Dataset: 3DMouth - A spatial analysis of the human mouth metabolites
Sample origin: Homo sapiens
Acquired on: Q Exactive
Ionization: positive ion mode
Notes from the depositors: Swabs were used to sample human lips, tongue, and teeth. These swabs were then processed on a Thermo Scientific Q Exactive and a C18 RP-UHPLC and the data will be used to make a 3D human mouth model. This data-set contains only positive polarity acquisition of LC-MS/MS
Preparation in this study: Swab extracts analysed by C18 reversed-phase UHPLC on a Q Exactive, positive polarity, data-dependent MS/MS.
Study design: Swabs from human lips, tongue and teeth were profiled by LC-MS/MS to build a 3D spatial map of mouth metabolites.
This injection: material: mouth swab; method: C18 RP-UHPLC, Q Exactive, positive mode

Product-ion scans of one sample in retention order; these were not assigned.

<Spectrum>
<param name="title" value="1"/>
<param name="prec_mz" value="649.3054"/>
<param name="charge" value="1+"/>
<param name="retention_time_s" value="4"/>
<mz_array>155.070 173.081 217.107 649.308 111.046 156.075 129.056 83.050 269.244 634.304 492.968 389.962 312.111 194.199 150.958</mz_array>
<intensity_array>100 33 32 20 12 10 5 3 3 3 3 3 3 2 2</intensity_array>
</Spectrum>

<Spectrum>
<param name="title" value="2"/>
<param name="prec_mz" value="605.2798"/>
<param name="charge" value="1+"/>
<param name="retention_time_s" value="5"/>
<mz_array>155.070 217.110 173.083 156.075 111.045 83.050 459.878 523.365 174.085 134.116</mz_array>
<intensity_array>100 40 38 9 7 7 6 6 6 6</intensity_array>
</Spectrum>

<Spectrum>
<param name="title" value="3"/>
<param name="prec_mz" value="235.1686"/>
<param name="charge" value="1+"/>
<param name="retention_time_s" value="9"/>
<mz_array>235.169 179.109 88.023</mz_array>
<intensity_array>100 11 9</intensity_array>
</Spectrum>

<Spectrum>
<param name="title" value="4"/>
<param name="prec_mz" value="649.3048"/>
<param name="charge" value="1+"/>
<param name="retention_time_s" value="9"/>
<mz_array>155.070 217.107 649.307 173.083 111.045 156.075 605.290 569.929 602.740 285.729 199.097 620.456 87.045 101.061 572.762 133.826 148.051</mz_array>
<intensity_array>100 29 23 22 14 4 4 3 3 3 3 3 3 3 3 3 3</intensity_array>
</Spectrum>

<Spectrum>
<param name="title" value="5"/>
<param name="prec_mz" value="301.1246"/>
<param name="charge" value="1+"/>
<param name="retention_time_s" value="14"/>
<mz_array>301.125 251.888 279.731 278.900 84.961 202.912 155.072 175.026 156.904</mz_array>
<intensity_array>100 5 4 3 3 3 3 3 3</intensity_array>
</Spectrum>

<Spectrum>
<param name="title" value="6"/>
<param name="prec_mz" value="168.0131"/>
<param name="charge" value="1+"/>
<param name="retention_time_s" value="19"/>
<mz_array>144.997 130.982 116.966 84.960 146.000 105.963 146.995 107.960 131.982 144.002 102.971 111.044 163.979 113.965 142.983 120.982 123.082</mz_array>
<intensity_array>100 50 13 12 11 10 8 5 4 4 3 3 3 2 2 2 2</intensity_array>
</Spectrum>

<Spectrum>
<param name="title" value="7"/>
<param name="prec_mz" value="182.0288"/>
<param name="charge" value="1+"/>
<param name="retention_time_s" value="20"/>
<mz_array>159.013 113.964 131.974 130.982 159.969 144.997 116.966 160.013 141.958 156.997 161.009 90.948 158.017 175.008</mz_array>
<intensity_array>100 58 32 17 16 14 14 11 9 7 4 4 4 2</intensity_array>
</Spectrum>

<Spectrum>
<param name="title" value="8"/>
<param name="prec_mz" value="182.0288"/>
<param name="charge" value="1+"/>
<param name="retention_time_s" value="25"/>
<mz_array>159.013 113.964 131.974 130.982 144.997 116.966 159.969 160.013 156.997 141.958 161.009 158.017 90.948 175.008 80.946</mz_array>
<intensity_array>100 40 22 17 14 14 12 11 7 7 4 4 3 2 2</intensity_array>
</Spectrum>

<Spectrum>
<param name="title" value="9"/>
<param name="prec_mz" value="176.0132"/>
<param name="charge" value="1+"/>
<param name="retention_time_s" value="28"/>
<mz_array>125.003 146.961 128.951 106.992 135.945 153.955 172.954 97.008 158.003 176.013 88.970 130.983 125.962 149.014 88.023 87.045 158.963 154.000</mz_array>
<intensity_array>100 77 71 39 27 27 26 24 23 18 15 12 12 11 11 11 11 10</intensity_array>
</Spectrum>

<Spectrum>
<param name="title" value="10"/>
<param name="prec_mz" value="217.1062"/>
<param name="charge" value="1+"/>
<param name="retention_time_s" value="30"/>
<mz_array>217.106 155.070 173.081 111.044 129.055 83.050 194.943 101.060 156.073 174.085 199.097 89.060 127.077 190.956 85.066 87.045 112.049 155.977</mz_array>
<intensity_array>100 84 57 38 19 13 11 10 9 8 8 7 5 4 4 4 4 2</intensity_array>
</Spectrum>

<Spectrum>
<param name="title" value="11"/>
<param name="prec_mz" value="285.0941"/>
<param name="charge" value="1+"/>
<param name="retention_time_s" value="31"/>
<mz_array>285.094 263.905 259.875 84.961 198.805 89.061</mz_array>
<intensity_array>100 60 20 7 6 5</intensity_array>
</Spectrum>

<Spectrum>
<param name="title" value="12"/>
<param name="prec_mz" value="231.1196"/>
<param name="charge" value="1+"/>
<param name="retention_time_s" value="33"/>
<mz_array>208.959 231.120 84.960 178.949 210.921 192.911 209.960 207.965 171.067 194.945 226.970 190.951 174.130 155.976 204.935 102.971 212.954 111.045</mz_array>
<intensity_array>100 68 25 17 17 15 13 10 8 7 7 4 4 4 4 3 3 3</intensity_array>
</Spectrum>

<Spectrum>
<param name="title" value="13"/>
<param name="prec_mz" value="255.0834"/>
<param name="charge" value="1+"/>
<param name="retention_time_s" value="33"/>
<mz_array>255.083 213.923 195.141 84.961 218.931 140.070 250.941 228.915 232.930 231.936 176.938 201.925 200.921 203.940 183.913 169.936 233.895 109.102</mz_array>
<intensity_array>100 43 14 11 8 7 7 7 6 6 6 5 5 4 4 4 4 4</intensity_array>
</Spectrum>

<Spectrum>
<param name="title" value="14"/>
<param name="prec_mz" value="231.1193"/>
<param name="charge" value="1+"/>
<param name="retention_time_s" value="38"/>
<mz_array>208.959 231.120 84.960 209.960 178.948 192.910 210.924 226.971 207.966 174.130 190.949 155.976 171.067 204.935 194.944 87.045 102.971 176.940</mz_array>
<intensity_array>100 59 24 15 15 14 12 10 10 8 7 4 4 4 4 3 3 2</intensity_array>
</Spectrum>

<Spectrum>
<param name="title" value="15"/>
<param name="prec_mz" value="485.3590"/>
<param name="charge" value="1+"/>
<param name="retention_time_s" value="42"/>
<mz_array>184.169 485.359 185.175 162.044 107.975</mz_array>
<intensity_array>100 54 8 4 4</intensity_array>
</Spectrum>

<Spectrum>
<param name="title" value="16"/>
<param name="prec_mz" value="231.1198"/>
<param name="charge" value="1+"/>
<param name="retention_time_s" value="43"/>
<mz_array>208.959 231.120 84.960 209.962 192.913 210.924 178.951 171.066 190.950 204.934 174.129 226.971 207.965 194.944 87.046 176.940 155.072 164.984</mz_array>
<intensity_array>100 86 23 15 15 11 10 7 7 6 5 5 5 4 4 4 4 4</intensity_array>
</Spectrum>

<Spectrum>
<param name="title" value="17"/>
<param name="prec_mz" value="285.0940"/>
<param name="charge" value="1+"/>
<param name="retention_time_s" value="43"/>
<mz_array>263.905 203.884 141.959 84.961 102.070</mz_array>
<intensity_array>100 12 9 8 7</intensity_array>
</Spectrum>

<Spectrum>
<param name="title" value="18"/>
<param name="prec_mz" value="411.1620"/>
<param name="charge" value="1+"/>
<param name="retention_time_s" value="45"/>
<mz_array>411.162 301.144 126.059 296.111 91.924 79.935</mz_array>
<intensity_array>100 2 1 1 1 1</intensity_array>
</Spectrum>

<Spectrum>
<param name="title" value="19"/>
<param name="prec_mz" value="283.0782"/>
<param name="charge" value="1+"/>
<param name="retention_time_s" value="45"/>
<mz_array>89.060 84.961 95.087 90.086 240.803 196.884 167.092 145.161 124.072</mz_array>
<intensity_array>100 52 49 35 35 33 32 29 27</intensity_array>
</Spectrum>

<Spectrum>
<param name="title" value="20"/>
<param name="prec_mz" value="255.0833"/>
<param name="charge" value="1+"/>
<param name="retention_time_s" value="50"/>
<mz_array>255.084 213.923 140.070 200.921 232.931 84.961 231.937 250.940 218.932 195.139 228.916 246.928 107.087 219.935 214.924 183.913 201.924 169.935</mz_array>
<intensity_array>100 78 27 21 21 20 19 18 16 16 10 8 8 7 7 7 7 6</intensity_array>
</Spectrum>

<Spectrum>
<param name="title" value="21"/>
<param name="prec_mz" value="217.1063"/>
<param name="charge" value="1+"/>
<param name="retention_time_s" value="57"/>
<mz_array>217.106 155.070 194.943 173.081 111.044 129.055 83.050 156.073 101.060 195.943 174.084 212.954 199.097 89.061 193.950 127.077 176.936 172.955</mz_array>
<intensity_array>100 88 74 65 41 20 15 10 9 8 8 8 7 7 5 4 4 4</intensity_array>
</Spectrum>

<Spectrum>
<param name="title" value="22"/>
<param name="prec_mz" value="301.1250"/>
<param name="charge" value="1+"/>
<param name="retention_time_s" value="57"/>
<mz_array>301.125 102.092 123.118 123.110 296.005 296.875 92.110 206.890 278.901</mz_array>
<intensity_array>100 66 21 5 4 4 4 4 4</intensity_array>
</Spectrum>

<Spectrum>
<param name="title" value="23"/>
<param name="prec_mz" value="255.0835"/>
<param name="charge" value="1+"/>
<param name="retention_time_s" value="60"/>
<mz_array>255.084 213.922 84.961 232.932 140.070 218.932 231.935 195.140 228.916 201.924 250.942 200.921 95.087 233.897 246.925 204.936 83.086 169.935</mz_array>
<intensity_array>100 61 26 20 19 18 17 11 9 9 9 9 7 6 5 5 5 5</intensity_array>
</Spectrum>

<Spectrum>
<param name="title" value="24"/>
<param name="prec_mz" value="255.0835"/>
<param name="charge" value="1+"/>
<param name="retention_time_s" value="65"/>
<mz_array>255.084 213.923 231.937 84.961 140.070 195.140 200.921 250.942 218.931 232.928 222.945 203.940 228.916 236.941 169.935 251.889 239.151 183.913</mz_array>
<intensity_array>100 72 26 26 26 25 22 21 17 15 12 10 10 9 8 7 7 6</intensity_array>
</Spectrum>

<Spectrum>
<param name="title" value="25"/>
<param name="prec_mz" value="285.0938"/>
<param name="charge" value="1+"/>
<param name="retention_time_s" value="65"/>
<mz_array>263.904 263.879 155.074 177.224 271.179 92.042</mz_array>
<intensity_array>100 15 11 11 10 10</intensity_array>
</Spectrum>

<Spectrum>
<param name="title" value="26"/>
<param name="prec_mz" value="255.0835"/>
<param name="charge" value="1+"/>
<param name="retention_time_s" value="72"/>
<mz_array>255.084 213.922 232.931 84.961 231.936 140.070 250.942 228.916 195.140 200.921 218.931 222.945 169.934 214.924 201.924 203.942 183.914 149.073</mz_array>
<intensity_array>100 59 28 24 23 22 21 16 14 9 8 7 6 6 6 5 4 4</intensity_array>
</Spectrum>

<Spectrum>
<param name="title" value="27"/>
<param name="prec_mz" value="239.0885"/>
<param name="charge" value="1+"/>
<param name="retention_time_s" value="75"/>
<mz_array>239.088 194.943 217.959 89.061 200.921 84.961 218.932 215.922 133.087 95.087 215.967 234.902 228.917 116.963 177.114 212.956 190.937 151.808</mz_array>
<intensity_array>100 40 35 16 15 14 13 5 4 4 4 3 3 3 3 3 3 2</intensity_array>
</Spectrum>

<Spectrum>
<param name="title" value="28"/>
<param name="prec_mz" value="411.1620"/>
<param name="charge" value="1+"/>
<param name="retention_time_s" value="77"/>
<mz_array>411.162 301.142 196.183 333.891 128.922 116.104 189.019</mz_array>
<intensity_array>100 2 1 1 1 1 1</intensity_array>
</Spectrum>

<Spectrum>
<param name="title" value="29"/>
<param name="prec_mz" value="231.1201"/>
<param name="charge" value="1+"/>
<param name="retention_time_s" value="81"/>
<mz_array>231.120 208.958 84.960 210.924 192.913 171.067 176.940 174.129 102.971 226.969 164.985 204.934 212.952 129.056</mz_array>
<intensity_array>100 38 31 15 15 14 13 11 7 6 6 5 4 3</intensity_array>
</Spectrum>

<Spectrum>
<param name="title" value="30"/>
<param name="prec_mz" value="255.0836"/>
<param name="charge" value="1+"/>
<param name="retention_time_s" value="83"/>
<mz_array>255.083 213.923 250.943 84.961 140.070 232.932 195.140 231.935 200.920 204.936 218.931 228.914 169.934 214.927 102.971</mz_array>
<intensity_array>100 92 34 33 32 29 26 22 20 11 9 9 8 8 6</intensity_array>
</Spectrum>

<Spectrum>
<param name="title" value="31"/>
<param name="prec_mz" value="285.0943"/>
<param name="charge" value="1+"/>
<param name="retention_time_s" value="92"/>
<mz_array>285.095 263.905 239.092 245.772 164.199 273.083 190.894</mz_array>
<intensity_array>100 57 11 6 6 5 5</intensity_array>
</Spectrum>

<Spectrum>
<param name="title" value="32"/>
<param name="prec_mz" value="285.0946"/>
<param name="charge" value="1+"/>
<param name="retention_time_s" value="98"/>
<mz_array>285.099 263.909 168.140 162.132</mz_array>
<intensity_array>100 29 7 5</intensity_array>
</Spectrum>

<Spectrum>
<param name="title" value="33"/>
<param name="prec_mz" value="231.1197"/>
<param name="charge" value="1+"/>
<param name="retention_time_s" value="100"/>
<mz_array>231.120 84.960 208.957 192.913 174.130 171.068 226.969 210.922 222.946 204.934 176.939 102.971 120.982 155.977 177.810 194.945 166.984 219.824</mz_array>
<intensity_array>100 29 25 19 15 15 7 7 7 5 5 5 4 4 3 3 3 3</intensity_array>
</Spectrum>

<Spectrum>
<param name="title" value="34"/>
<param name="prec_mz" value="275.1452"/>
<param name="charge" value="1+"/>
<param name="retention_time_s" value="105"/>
<mz_array>275.146 253.884 84.961 226.895 197.893 234.955 125.959 123.134</mz_array>
<intensity_array>100 12 5 5 5 4 3 3</intensity_array>
</Spectrum>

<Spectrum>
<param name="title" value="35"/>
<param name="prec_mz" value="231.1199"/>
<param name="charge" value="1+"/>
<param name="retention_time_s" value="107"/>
<mz_array>231.120 84.960 208.958 210.924 192.913 171.067 164.984 174.130 176.940 155.976 204.935 102.971 87.045 181.039 158.931 226.968 93.918</mz_array>
<intensity_array>100 32 23 22 18 14 8 8 7 6 5 5 4 4 4 4 4</intensity_array>
</Spectrum>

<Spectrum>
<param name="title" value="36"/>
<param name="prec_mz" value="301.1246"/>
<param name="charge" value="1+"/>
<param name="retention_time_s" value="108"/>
<mz_array>301.125 84.961 89.061 151.826 270.110 113.070</mz_array>
<intensity_array>100 5 4 3 3 3</intensity_array>
</Spectrum>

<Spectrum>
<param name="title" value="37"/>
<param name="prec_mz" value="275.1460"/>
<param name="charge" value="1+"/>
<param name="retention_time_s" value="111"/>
<mz_array>275.146 253.883 234.954 84.961 197.893 99.988 138.132 164.043</mz_array>
<intensity_array>100 14 6 5 5 4 3 3</intensity_array>
</Spectrum>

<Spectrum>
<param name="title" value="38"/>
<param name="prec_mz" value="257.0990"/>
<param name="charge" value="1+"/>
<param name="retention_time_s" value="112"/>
<mz_array>257.099 234.951 140.070 155.072 253.886 84.961 200.920 212.183</mz_array>
<intensity_array>100 29 11 8 7 4 3 2</intensity_array>
</Spectrum>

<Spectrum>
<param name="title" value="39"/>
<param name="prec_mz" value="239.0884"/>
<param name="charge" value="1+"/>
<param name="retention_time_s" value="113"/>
<mz_array>239.088 194.944 217.960 84.960 89.061 218.932 133.087 200.920 215.923 234.965 95.087 189.243</mz_array>
<intensity_array>100 47 42 23 20 13 7 6 6 4 3 3</intensity_array>
</Spectrum>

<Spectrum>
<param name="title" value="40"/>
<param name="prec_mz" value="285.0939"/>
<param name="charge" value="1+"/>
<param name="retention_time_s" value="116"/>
<mz_array>285.094 263.905 84.961 239.093 215.941 86.889 152.192</mz_array>
<intensity_array>100 46 6 5 5 5 5</intensity_array>
</Spectrum>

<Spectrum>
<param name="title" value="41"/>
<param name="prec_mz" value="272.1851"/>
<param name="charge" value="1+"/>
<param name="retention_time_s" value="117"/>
<mz_array>272.185 123.117 84.961 210.924 163.029 266.914 192.913 232.929 150.104 238.919 220.907 174.902 250.940 115.040 106.028 102.971</mz_array>
<intensity_array>100 30 23 17 12 9 9 9 8 7 6 5 5 4 4 4</intensity_array>
</Spectrum>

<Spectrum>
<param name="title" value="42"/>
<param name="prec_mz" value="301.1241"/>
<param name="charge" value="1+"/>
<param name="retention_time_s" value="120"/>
<mz_array>301.125 102.092 278.900 296.909 155.825 84.960 125.037 111.871</mz_array>
<intensity_array>100 7 6 6 4 4 4 3</intensity_array>
</Spectrum>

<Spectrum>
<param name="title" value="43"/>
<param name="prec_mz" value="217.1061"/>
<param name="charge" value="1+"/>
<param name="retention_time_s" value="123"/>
<mz_array>217.106 155.070 173.081 194.943 111.044 129.055 83.050 101.060 193.948 156.074 174.087 89.061 199.099 195.945 87.045 212.957 127.077 112.048</mz_array>
<intensity_array>100 87 61 60 41 18 14 12 8 7 7 7 7 6 5 5 4 3</intensity_array>
</Spectrum>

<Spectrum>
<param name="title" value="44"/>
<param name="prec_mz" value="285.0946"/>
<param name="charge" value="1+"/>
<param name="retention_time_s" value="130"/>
<mz_array>285.098 263.905 84.961 89.061 244.938 225.923 274.910 233.905 100.852 187.851</mz_array>
<intensity_array>100 50 9 8 7 7 7 7 6 5</intensity_array>
</Spectrum>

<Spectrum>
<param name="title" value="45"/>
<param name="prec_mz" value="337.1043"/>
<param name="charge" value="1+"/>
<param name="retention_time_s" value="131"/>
<mz_array>337.103 315.889 288.683 189.164 226.143 203.111 297.816 86.097 237.748</mz_array>
<intensity_array>100 24 7 7 7 6 6 6 6</intensity_array>
</Spectrum>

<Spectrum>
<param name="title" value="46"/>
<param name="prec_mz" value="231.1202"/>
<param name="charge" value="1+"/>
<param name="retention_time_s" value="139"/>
<mz_array>231.120 84.960 208.956 210.924 192.913 171.067 174.130 176.940 164.985 204.935 173.098 166.983 158.929 155.975 155.072 173.083 102.971 81.965</mz_array>
<intensity_array>100 29 27 17 15 8 6 6 5 5 5 5 5 5 5 4 4 3</intensity_array>
</Spectrum>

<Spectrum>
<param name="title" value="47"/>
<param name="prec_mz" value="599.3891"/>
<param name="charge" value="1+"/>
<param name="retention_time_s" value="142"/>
<mz_array>102.092 599.390 216.123 298.206 84.082 123.118 385.274 128.108 302.199 159.067 184.171 103.095 382.704 187.061 369.210 343.939 319.103 511.773</mz_array>
<intensity_array>100 68 34 14 14 13 12 4 4 4 3 3 3 3 3 3 3 3</intensity_array>
</Spectrum>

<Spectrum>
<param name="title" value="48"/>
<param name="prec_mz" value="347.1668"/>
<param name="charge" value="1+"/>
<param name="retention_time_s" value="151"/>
<mz_array>136.063 79.991 89.897 84.026</mz_array>
<intensity_array>100 76 75 74</intensity_array>
</Spectrum>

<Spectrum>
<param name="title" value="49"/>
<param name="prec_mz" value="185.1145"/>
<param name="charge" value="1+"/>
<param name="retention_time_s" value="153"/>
<mz_array>163.940 181.951 185.115 123.945 128.951 146.961 105.935 90.948 135.945 153.956 84.960 163.115 136.953 113.964 88.023 118.943 155.070 117.980</mz_array>
<intensity_array>100 82 76 60 59 45 42 39 26 26 26 22 21 18 16 15 13 13</intensity_array>
</Spectrum>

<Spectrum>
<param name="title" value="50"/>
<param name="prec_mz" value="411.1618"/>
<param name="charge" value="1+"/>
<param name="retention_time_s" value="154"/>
<mz_array>411.162 227.915 337.967 140.070</mz_array>
<intensity_array>100 1 1 1</intensity_array>
</Spectrum>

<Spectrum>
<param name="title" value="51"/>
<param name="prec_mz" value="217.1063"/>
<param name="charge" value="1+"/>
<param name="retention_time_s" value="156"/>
<mz_array>155.070 217.106 173.081 111.044 129.055 101.060 83.050 194.943 89.060 199.096 156.074 174.084 127.075 112.048 89.024 85.065 83.086 87.044</mz_array>
<intensity_array>100 92 87 52 24 14 14 14 11 10 10 10 5 4 3 3 3 3</intensity_array>
</Spectrum>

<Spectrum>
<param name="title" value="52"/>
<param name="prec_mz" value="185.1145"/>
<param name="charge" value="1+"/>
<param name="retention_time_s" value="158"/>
<mz_array>185.115 163.940 181.951 123.946 128.951 146.961 105.935 90.948 84.960 163.115 135.945 88.022 153.958 136.953 113.964 93.037 117.980 118.944</mz_array>
<intensity_array>100 27 24 18 14 13 12 11 9 9 9 6 6 6 5 4 4 4</intensity_array>
</Spectrum>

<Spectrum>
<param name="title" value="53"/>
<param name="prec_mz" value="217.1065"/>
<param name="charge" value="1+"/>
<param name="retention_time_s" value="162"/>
<mz_array>155.070 217.106 173.081 111.044 129.055 194.943 83.050 101.060 156.073 89.060 199.096 174.084 127.076 112.048 85.066 172.955 89.025 190.954</mz_array>
<intensity_array>100 91 79 48 23 18 13 12 11 10 9 8 6 5 3 3 3 2</intensity_array>
</Spectrum>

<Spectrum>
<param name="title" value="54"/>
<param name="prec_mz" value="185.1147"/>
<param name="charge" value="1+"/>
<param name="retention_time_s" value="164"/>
<mz_array>163.940 181.951 185.115 123.946 128.951 146.961 84.960 105.935 90.948 163.115 135.945 136.953 88.022 153.956 79.022 113.964 93.037 117.981</mz_array>
<intensity_array>100 81 75 71 70 50 47 45 43 37 37 28 26 26 22 21 20 18</intensity_array>
</Spectrum>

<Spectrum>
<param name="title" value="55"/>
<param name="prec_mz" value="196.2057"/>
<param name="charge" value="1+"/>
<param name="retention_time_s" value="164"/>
<mz_array>196.209 114.129 83.087 174.985 115.133 131.976 113.965 179.095</mz_array>
<intensity_array>100 18 6 2 2 1 1 1</intensity_array>
</Spectrum>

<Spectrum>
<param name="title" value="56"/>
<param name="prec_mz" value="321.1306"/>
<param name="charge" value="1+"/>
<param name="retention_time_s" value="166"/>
<mz_array>321.130 217.106 173.083 155.072 199.098 111.045 125.962 202.108 157.005 161.989 82.083 79.963</mz_array>
<intensity_array>100 37 24 7 5 5 4 4 3 3 3 3</intensity_array>
</Spectrum>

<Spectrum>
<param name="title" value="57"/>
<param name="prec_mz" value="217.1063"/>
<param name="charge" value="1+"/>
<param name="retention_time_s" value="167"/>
<mz_array>217.106 155.070 173.081 111.044 129.055 194.943 83.050 101.060 174.084 89.060 156.073 199.096 177.093 127.075 112.049 172.954 85.066 89.025</mz_array>
<intensity_array>100 97 85 54 25 19 13 11 11 10 9 8 8 4 4 3 3 3</intensity_array>
</Spectrum>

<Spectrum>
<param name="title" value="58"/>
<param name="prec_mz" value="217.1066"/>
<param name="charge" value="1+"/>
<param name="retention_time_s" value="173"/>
<mz_array>155.070 217.106 173.081 111.044 129.055 194.943 83.050 101.060 89.060 156.073 199.096 174.086 177.091 127.076 195.946 112.049 85.066 87.045</mz_array>
<intensity_array>100 84 77 52 22 13 12 12 10 10 8 7 5 5 3 3 3 3</intensity_array>
</Spectrum>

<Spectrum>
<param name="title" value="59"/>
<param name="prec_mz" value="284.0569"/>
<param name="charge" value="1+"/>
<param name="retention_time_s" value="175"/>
<mz_array>261.042 262.044 187.005 225.021 279.053 243.034 245.073 202.110 89.060 123.118 263.083 151.978</mz_array>
<intensity_array>100 14 10 10 8 8 7 6 4 3 2 2</intensity_array>
</Spectrum>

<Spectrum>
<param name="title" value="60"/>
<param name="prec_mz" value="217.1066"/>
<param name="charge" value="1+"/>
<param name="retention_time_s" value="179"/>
<mz_array>155.070 217.106 173.081 111.044 129.055 83.050 194.943 101.060 156.074 89.060 199.096 174.084 127.076 112.049 85.066 89.025 87.046 83.087</mz_array>
<intensity_array>100 93 84 54 22 14 12 12 11 10 10 8 6 4 3 3 3 3</intensity_array>
</Spectrum>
